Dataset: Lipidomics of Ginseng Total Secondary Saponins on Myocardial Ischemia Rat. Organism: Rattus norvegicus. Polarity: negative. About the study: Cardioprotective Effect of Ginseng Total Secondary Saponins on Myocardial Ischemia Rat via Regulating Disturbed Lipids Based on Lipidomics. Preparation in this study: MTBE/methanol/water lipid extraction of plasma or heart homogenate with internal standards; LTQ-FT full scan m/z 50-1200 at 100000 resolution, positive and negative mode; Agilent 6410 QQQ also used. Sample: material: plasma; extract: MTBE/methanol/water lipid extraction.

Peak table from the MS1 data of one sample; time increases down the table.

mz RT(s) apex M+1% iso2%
856.598 1059 2.1e3 - -
871.583 1059 1.3e3 - -
855.662 1060 1.9e3 - -
713.459 1060 1.6e3 - -
858.681 1062 2.1e3 - -
717.477 1062 1.5e3 - -
745.427 1067 1.8e3 - -
941.640 1067 1.6e3 - -
946.883 1070 2.5e3 - -
932.868 1071 4.9e3 73 -
870.549 1073 2.4e3 - -
805.581 1075 1.1e3 - -
858.680 1076 2.2e3 - -
744.449 1076 1.1e3 - -
826.534 1077 1.1e3 - -
966.664 1078 2.1e3 - -
792.533 1078 1.4e3 - -
805.410 1079 2.4e3 - -
852.579 1079 1.7e3 - -
555.304 1079 1.7e3 - -
837.572 1084 1.0e3 - -
713.453 1085 1.1e3 - -
829.582 1086 1.1e3 - -
568.363 1087 2.1e3 - -
844.566 1087 1.1e3 - -
418.294 1088 1.9e3 - -
894.549 1089 4.1e3 - -
860.696 1094 2.1e3 - -
792.495 1095 1.6e3 - -
856.598 1096 2.8e3 - -
505.333 1096 2.3e3 - -
951.680 1096 2.0e3 - -
745.427 1101 1.4e3 - -
828.581 1107 1.5e3 - -
911.537 1109 1.1e3 - -
898.581 1112 2.4e3 - -
941.640 1112 2.3e3 - -
745.484 1112 2.0e3 - -
852.578 1112 1.4e3 - -
610.419 1113 2.2e3 - -
844.564 1116 1.7e3 - -
713.459 1116 1.2e3 - -
830.562 1117 1.6e3 - -
858.680 1119 2.1e3 - -
627.409 1122 3.5e3 - -
855.661 1122 1.3e3 - -
792.532 1123 1.5e3 - -
826.511 1123 9.4e2 - -
781.462 1128 1.6e3 - -
413.279 1131 1.6e3 - -
951.679 1132 1.8e3 - -
745.427 1134 1.5e3 - -
792.534 1136 1.1e3 - -
858.681 1138 1.2e3 - -
745.485 1140 1.4e3 - -
855.663 1141 1.1e3 - -
951.679 1142 1.8e3 - -
602.387 1142 1.6e3 - -
844.565 1143 1.8e3 - -
805.410 1144 2.8e3 - -
736.481 1144 2.7e3 - -
854.579 1146 7.5e3 - -
852.581 1147 2.1e3 - -
879.597 1149 2.3e3 - -
413.279 1149 1.6e3 - -
792.495 1150 2.0e3 - -
745.484 1152 2.2e3 - -
555.304 1152 1.6e3 - -
966.664 1154 2.1e3 - -
884.520 1155 1.5e3 - -
858.680 1158 1.7e3 - -
855.581 1160 1.6e3 - -
602.387 1164 1.4e3 - -
905.579 1165 2.8e3 - -
828.579 1167 1.2e3 - -
830.564 1169 2.1e3 - -
852.578 1169 1.5e3 - -
713.458 1170 1.6e3 - -
844.566 1170 1.5e3 - -
951.679 1171 1.7e3 - -
717.478 1171 1.2e3 - -
856.598 1177 2.2e3 - -
855.661 1178 1.3e3 - -
505.333 1179 1.8e3 - -
792.533 1179 1.6e3 - -
742.500 1183 3.8e3 - -
886.556 1184 2.3e3 - -
870.549 1187 2.1e3 - -
966.663 1189 2.0e3 - -
830.562 1189 1.6e3 - -
941.640 1191 2.2e3 - -
836.567 1193 1.8e3 74 -
895.551 1194 1.6e3 - -
610.419 1196 1.9e3 - -
713.456 1196 1.2e3 - -
804.565 1198 1.7e3 - -
568.363 1199 2.1e3 - -
855.581 1200 1.7e3 - -
805.582 1202 1.5e3 - -
748.569 1202 1.1e3 - -
747.566 1205 2.3e3 - -
601.394 1205 1.8e3 - -
860.697 1205 1.1e3 - -
418.294 1206 1.9e3 - -
951.680 1206 1.6e3 - -
898.581 1207 2.2e3 - -
781.462 1207 1.4e3 - -
555.304 1207 6.6e2 - -
610.419 1208 2.7e3 - -
858.681 1210 1.9e3 - -
895.551 1215 1.7e3 - -
555.304 1215 1.0e3 - -
839.600 1217 1.4e3 - -
870.548 1218 2.2e3 - -
744.423 1219 2.7e3 - -
602.388 1219 1.4e3 - -
830.563 1223 2.2e3 - -
792.532 1224 1.4e3 - -
855.661 1226 1.4e3 - -
852.579 1227 2.1e3 - -
568.363 1228 1.9e3 - -
555.304 1231 1.4e3 - -
870.549 1234 2.4e3 - -
855.581 1235 1.4e3 - -
839.597 1235 1.0e3 - -
966.665 1236 1.5e3 - -
844.564 1238 1.9e3 - -
740.474 1240 1.6e3 - -
852.579 1242 1.7e3 - -
805.581 1247 1.7e3 - -
923.585 1247 1.2e3 - -
856.598 1248 2.4e3 - -
713.447 1248 1.0e3 - -
951.680 1249 2.0e3 - -
601.394 1249 1.7e3 - -
745.427 1250 1.0e3 - -
855.581 1253 2.5e3 - -
816.534 1253 1.6e3 - -
792.532 1255 1.3e3 - -
713.455 1255 1.3e3 - -
898.580 1259 1.8e3 - -
762.515 1262 1.7e3 - -
744.424 1263 2.2e3 - -
505.333 1263 2.0e3 - -
855.580 1265 1.2e3 - -
966.664 1266 2.2e3 - -
829.578 1267 1.0e3 - -
837.567 1273 1.4e3 - -
713.457 1275 1.3e3 - -
568.363 1276 2.0e3 - -
898.580 1276 1.5e3 - -
895.552 1281 1.7e3 - -
830.563 1281 1.3e3 - -
852.579 1282 2.2e3 - -
941.639 1283 2.6e3 - -
677.498 1283 9.2e2 - -
413.279 1284 1.7e3 - -
885.519 1284 1.1e3 - -
855.661 1284 1.1e3 - -
898.581 1292 2.3e3 - -
748.570 1292 1.3e3 - -
505.333 1293 1.8e3 - -
858.681 1293 1.7e3 - -
717.478 1293 1.2e3 - -
844.565 1295 1.8e3 - -
745.485 1296 1.7e3 - -
951.679 1297 2.0e3 - -
792.534 1298 1.7e3 - -
939.559 1298 1.0e3 - -
855.661 1304 1.3e3 - -
879.597 1305 2.7e3 - -
744.424 1305 2.2e3 - -
828.580 1306 1.7e3 - -
941.640 1308 1.3e3 - -
805.581 1312 2.0e3 - -
836.567 1313 2.4e3 37 -
885.522 1318 1.1e3 - -
781.462 1319 1.1e3 - -
951.680 1321 2.1e3 - -
762.515 1321 1.2e3 - -
922.582 1322 2.6e3 - -
505.333 1324 1.8e3 - -
602.388 1325 1.2e3 - -
852.579 1328 2.1e3 - -
855.662 1329 1.7e3 - -
839.598 1332 2.0e3 - -
858.680 1332 1.7e3 - -
713.453 1332 1.2e3 - -
418.294 1334 1.9e3 - -
844.565 1335 1.6e3 - -
781.461 1337 2.0e3 - -
744.424 1337 1.6e3 - -
736.481 1340 1.2e3 - -
856.598 1341 2.5e3 - -
805.411 1342 1.5e3 - -
413.279 1343 1.3e3 - -
886.555 1344 2.3e3 - -
860.697 1344 2.1e3 - -
852.580 1345 1.8e3 - -
855.580 1349 1.5e3 - -
792.495 1351 2.2e3 - -
857.677 1353 3.8e3 - -
745.486 1357 2.0e3 - -
805.582 1358 2.7e3 - -
859.693 1359 2.6e3 - -
837.570 1364 1.8e3 - -
792.534 1364 1.3e3 - -
805.410 1367 2.0e3 - -
829.580 1367 1.2e3 - -
830.563 1367 1.2e3 - -
941.639 1369 1.9e3 - -
856.599 1372 2.2e3 - -
828.581 1374 1.7e3 - -
713.458 1375 1.3e3 - -
858.680 1376 1.8e3 - -
418.795 1377 1.3e3 - -
855.663 1380 1.2e3 - -
602.388 1382 1.1e3 - -
717.478 1383 1.3e3 - -
805.410 1384 1.6e3 - -
844.564 1384 1.3e3 - -
852.579 1386 1.1e3 - -
713.456 1387 1.2e3 - -
505.333 1393 1.8e3 - -
805.581 1393 1.6e3 - -
713.408 1393 1.1e3 - -
941.640 1394 2.2e3 - -
792.533 1395 1.4e3 - -
879.597 1399 2.2e3 - -
762.515 1401 1.7e3 - -
413.279 1403 1.2e3 - -
895.550 1405 1.7e3 - -
884.519 1406 1.3e3 - -
830.563 1407 1.8e3 - -
855.581 1409 1.9e3 - -
859.693 1410 2.4e3 - -
966.663 1412 3.7e3 - -
839.596 1412 1.4e3 - -
805.410 1415 1.8e3 - -
781.463 1417 2.1e3 - -
762.513 1417 1.2e3 - -
713.457 1419 1.1e3 - -
858.681 1423 1.4e3 - -
837.569 1426 1.4e3 - -
